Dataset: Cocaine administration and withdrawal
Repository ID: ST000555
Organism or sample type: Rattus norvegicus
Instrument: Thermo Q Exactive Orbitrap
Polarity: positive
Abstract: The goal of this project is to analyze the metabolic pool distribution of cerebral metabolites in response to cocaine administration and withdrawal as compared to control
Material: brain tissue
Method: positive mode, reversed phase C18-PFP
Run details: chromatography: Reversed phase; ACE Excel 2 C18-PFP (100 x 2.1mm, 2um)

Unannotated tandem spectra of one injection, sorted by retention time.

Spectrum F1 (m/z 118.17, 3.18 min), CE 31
72.09: 100

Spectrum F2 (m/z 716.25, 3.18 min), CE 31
520.91: 74; 559.35: 52; 561.58: 47; 570.31: 90; 571.00: 65; 597.00: 34; 601.84: 28; 605.72: 57; 606.47: 37; 610.29: 73; 634.98: 45; 651.03: 59; 663.31: 28; 663.92: 27; 669.88: 100; 670.51: 53; 701.97: 50; 702.68: 33

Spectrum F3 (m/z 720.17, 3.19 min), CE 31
460.20: 19; 478.22: 35; 513.68: 72; 550.44: 42; 559.18: 50; 560.29: 27; 577.22: 41; 624.78: 17; 630.39: 30; 648.20: 23; 656.74: 24; 662.45: 62; 669.84: 100; 670.68: 24; 704.35: 21; 705.27: 60; 706.02: 27; 707.11: 27

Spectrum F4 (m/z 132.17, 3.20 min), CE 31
86.11: 100

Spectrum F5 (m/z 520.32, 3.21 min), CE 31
503.17: 100

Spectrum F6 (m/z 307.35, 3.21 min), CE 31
127.22: 13; 138.14: 22; 151.10: 18; 180.21: 14; 181.18: 22; 182.19: 100; 183.18: 14; 207.20: 24; 208.24: 18; 210.30: 21; 225.24: 19; 226.34: 39; 247.37: 14; 249.26: 63; 250.39: 16; 251.25: 41; 290.27: 17; 303.36: 15

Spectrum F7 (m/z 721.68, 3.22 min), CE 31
520.94: 45; 556.50: 24; 561.65: 26; 568.61: 18; 570.49: 80; 597.47: 15; 605.63: 44; 606.46: 20; 611.27: 17; 617.19: 22; 642.02: 28; 660.38: 35; 663.47: 24; 664.41: 15; 679.40: 100; 705.60: 17; 710.94: 18; 711.61: 44

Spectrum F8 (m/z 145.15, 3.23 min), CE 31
85.10: 100; 86.15: 6; 103.17: 5; 127.10: 51

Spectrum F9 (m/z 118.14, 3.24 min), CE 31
72.12: 100

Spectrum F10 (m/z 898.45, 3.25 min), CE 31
563.65: 9; 749.70: 13; 785.10: 8; 794.09: 9; 812.05: 14; 813.67: 14; 817.72: 12; 835.93: 18; 845.04: 87; 845.77: 100; 846.67: 10; 859.37: 15; 863.98: 10; 869.50: 8; 877.45: 14; 878.58: 17; 882.79: 11; 884.89: 10

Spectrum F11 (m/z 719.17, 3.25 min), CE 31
520.89: 64; 556.60: 33; 561.39: 28; 562.02: 26; 570.43: 100; 600.82: 28; 605.76: 29; 606.58: 51; 609.29: 27; 613.78: 30; 638.57: 40; 655.78: 56; 663.30: 37; 664.06: 31; 674.60: 94; 675.32: 36; 706.90: 54; 707.70: 34

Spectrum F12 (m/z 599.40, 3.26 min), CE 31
423.34: 7; 430.52: 8; 439.56: 8; 492.12: 5; 507.17: 6; 520.76: 12; 521.40: 8; 534.85: 7; 543.08: 11; 559.07: 6; 561.69: 9; 562.79: 36; 564.06: 100; 566.49: 6; 567.32: 6; 570.48: 24; 576.76: 15; 586.24: 11
